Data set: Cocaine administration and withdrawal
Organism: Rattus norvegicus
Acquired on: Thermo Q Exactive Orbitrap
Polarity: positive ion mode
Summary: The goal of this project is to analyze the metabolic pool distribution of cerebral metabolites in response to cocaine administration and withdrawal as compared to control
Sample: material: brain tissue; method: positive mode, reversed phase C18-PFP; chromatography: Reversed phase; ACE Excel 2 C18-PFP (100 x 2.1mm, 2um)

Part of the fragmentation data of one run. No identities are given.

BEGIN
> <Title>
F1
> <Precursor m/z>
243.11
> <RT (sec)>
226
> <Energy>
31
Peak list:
172.09 / 1000,
173.20 / 119,
198.08 / 718,
199.32 / 150,
200.09 / 711,
201.09 / 97,
216.16 / 126,
226.03 / 270,
243.09 / 170
END

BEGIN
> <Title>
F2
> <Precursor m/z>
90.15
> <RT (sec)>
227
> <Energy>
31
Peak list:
61.82 / 1000,
72.04 / 985
END

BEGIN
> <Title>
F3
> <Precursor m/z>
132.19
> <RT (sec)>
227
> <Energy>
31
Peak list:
86.13 / 1000
END

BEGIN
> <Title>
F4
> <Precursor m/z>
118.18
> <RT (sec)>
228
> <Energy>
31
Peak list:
72.15 / 1000
END

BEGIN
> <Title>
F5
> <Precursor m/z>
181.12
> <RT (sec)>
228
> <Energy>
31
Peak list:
133.16 / 626,
134.15 / 1000,
135.11 / 250,
148.97 / 239,
162.07 / 51,
163.10 / 79
END

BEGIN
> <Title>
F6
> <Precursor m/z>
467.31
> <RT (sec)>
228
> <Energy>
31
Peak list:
229.50 / 53,
251.70 / 89,
273.51 / 89,
295.57 / 79,
317.45 / 49,
436.83 / 47,
450.23 / 1000,
458.66 / 304
END

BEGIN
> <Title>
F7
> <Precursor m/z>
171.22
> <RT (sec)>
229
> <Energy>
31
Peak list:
72.09 / 112,
89.09 / 1000,
153.16 / 50
END

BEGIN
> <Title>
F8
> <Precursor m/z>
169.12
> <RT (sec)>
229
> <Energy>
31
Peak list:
123.21 / 69,
136.94 / 229,
141.15 / 131,
150.14 / 970,
151.11 / 1000
END

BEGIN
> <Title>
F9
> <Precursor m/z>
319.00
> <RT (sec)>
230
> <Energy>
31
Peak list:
167.18 / 130,
272.10 / 415,
273.17 / 121,
285.92 / 44,
300.14 / 1000,
301.23 / 175
END

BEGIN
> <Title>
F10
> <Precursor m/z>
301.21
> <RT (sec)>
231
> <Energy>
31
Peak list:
133.08 / 627,
134.12 / 1000,
271.21 / 113
END

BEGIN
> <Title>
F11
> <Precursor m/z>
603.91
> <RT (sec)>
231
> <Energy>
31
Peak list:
271.26 / 55,
272.27 / 40,
300.59 / 85,
301.39 / 494,
302.16 / 1000,
303.11 / 529,
585.49 / 47
END

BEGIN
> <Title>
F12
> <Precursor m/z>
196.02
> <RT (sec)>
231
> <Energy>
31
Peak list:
150.10 / 1000,
163.97 / 126
END

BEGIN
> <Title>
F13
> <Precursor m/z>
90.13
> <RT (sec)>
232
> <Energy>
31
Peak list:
61.39 / 370,
62.12 / 484,
72.17 / 1000,
73.18 / 60,
90.17 / 70
END

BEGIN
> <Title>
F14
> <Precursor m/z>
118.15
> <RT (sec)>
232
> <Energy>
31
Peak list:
72.10 / 1000
END

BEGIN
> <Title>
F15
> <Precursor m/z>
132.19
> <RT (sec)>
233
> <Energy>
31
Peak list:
86.14 / 1000
END

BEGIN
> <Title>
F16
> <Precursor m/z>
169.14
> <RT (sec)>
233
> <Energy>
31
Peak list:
123.21 / 66,
136.97 / 266,
141.15 / 130,
150.10 / 792,
151.12 / 1000
END

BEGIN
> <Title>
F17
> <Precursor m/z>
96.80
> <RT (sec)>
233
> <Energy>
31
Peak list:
55.04 / 370,
67.19 / 130,
68.40 / 70,
69.16 / 756,
79.18 / 1000,
97.17 / 307
END

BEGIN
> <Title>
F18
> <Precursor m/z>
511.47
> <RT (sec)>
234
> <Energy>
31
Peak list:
177.11 / 40,
221.08 / 90,
229.73 / 125,
251.59 / 143,
265.00 / 43,
273.68 / 193,
295.76 / 95,
317.50 / 75,
458.69 / 93,
480.86 / 117,
493.69 / 54,
494.32 / 1000,
502.69 / 91
END

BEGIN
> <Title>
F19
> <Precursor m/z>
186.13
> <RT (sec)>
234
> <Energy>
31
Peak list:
71.19 / 43,
74.20 / 113,
110.09 / 866,
111.07 / 72,
123.21 / 224,
125.13 / 42,
126.11 / 115,
139.07 / 179,
140.15 / 193,
141.03 / 89,
143.04 / 45,
149.21 / 77,
151.16 / 137,
153.06 / 113,
154.13 / 93,
157.15 / 224,
158.10 / 79,
167.07 / 1000,
168.26 / 566,
169.06 / 801,
170.01 / 105
END

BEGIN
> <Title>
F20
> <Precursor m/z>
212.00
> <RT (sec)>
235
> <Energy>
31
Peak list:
105.14 / 68,
109.24 / 69,
119.20 / 73,
127.25 / 46,
133.09 / 65,
137.17 / 58,
141.14 / 57,
149.10 / 584,
150.17 / 97,
151.19 / 101,
152.15 / 58,
155.15 / 69,
165.33 / 186,
166.10 / 221,
167.01 / 217,
169.06 / 197,
175.18 / 136,
176.07 / 78,
177.14 / 223,
179.05 / 233,
180.10 / 146,
181.12 / 78,
183.14 / 207,
184.10 / 151,
185.19 / 84,
193.12 / 1000,
194.04 / 825,
195.08 / 349
END

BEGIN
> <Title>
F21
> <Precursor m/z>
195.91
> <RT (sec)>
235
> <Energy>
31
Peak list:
150.14 / 199,
151.04 / 42,
163.28 / 220,
163.97 / 1000,
177.09 / 86,
178.09 / 75
END

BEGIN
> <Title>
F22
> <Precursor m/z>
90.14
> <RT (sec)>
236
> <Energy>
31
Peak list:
61.29 / 283,
61.98 / 581,
72.06 / 1000,
73.14 / 62
END

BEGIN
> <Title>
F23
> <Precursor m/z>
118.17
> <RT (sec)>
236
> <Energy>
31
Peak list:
72.13 / 1000
END

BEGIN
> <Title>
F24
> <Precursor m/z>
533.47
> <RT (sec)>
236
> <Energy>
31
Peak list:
177.05 / 76,
207.56 / 44,
221.17 / 108,
229.57 / 123,
243.07 / 58,
251.59 / 223,
265.08 / 68,
273.47 / 150,
295.57 / 165,
317.68 / 104,
339.55 / 59,
472.39 / 46,
480.84 / 162,
502.71 / 145,
515.69 / 63,
516.30 / 1000,
524.66 / 77
END

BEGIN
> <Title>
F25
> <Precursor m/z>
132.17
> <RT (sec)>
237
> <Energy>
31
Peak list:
86.12 / 1000
END

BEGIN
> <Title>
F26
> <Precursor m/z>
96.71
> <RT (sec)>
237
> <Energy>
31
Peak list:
55.11 / 547,
68.24 / 44,
69.16 / 643,
70.02 / 57,
79.20 / 1000
END

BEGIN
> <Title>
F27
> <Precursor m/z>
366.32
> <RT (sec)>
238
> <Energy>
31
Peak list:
264.24 / 102,
292.26 / 52,
293.28 / 74,
305.29 / 54,
320.32 / 1000,
321.27 / 209,
322.29 / 78
END

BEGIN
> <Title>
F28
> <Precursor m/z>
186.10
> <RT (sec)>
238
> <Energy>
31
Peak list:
83.18 / 112,
88.21 / 54,
109.14 / 45,
110.18 / 610,
111.10 / 101,
123.13 / 202,
126.11 / 85,
129.22 / 85,
138.16 / 44,
139.15 / 215,
140.15 / 122,
141.00 / 89,
143.10 / 84,
149.12 / 96,
151.14 / 100,
153.00 / 113,
154.09 / 169,
157.10 / 206,
158.19 / 85,
167.09 / 1000,
168.21 / 493,
169.04 / 954,
170.08 / 121
END

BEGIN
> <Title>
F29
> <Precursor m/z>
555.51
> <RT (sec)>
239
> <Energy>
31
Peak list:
177.09 / 60,
199.24 / 40,
207.56 / 56,
221.07 / 135,
229.52 / 136,
243.18 / 58,
251.47 / 210,
265.09 / 87,
273.58 / 181,
295.50 / 150,
309.03 / 47,
317.53 / 83,
361.53 / 50,
449.60 / 42,
493.52 / 48,
502.70 / 146,
516.06 / 49,
524.71 / 141,
525.32 / 50,
538.30 / 1000
END

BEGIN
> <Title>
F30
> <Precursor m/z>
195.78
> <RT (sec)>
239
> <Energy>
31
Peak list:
134.17 / 49,
135.12 / 60,
149.12 / 45,
150.10 / 120,
151.09 / 90,
154.16 / 40,
163.20 / 329,
163.98 / 1000,
167.19 / 82,
177.07 / 137,
178.08 / 118
END
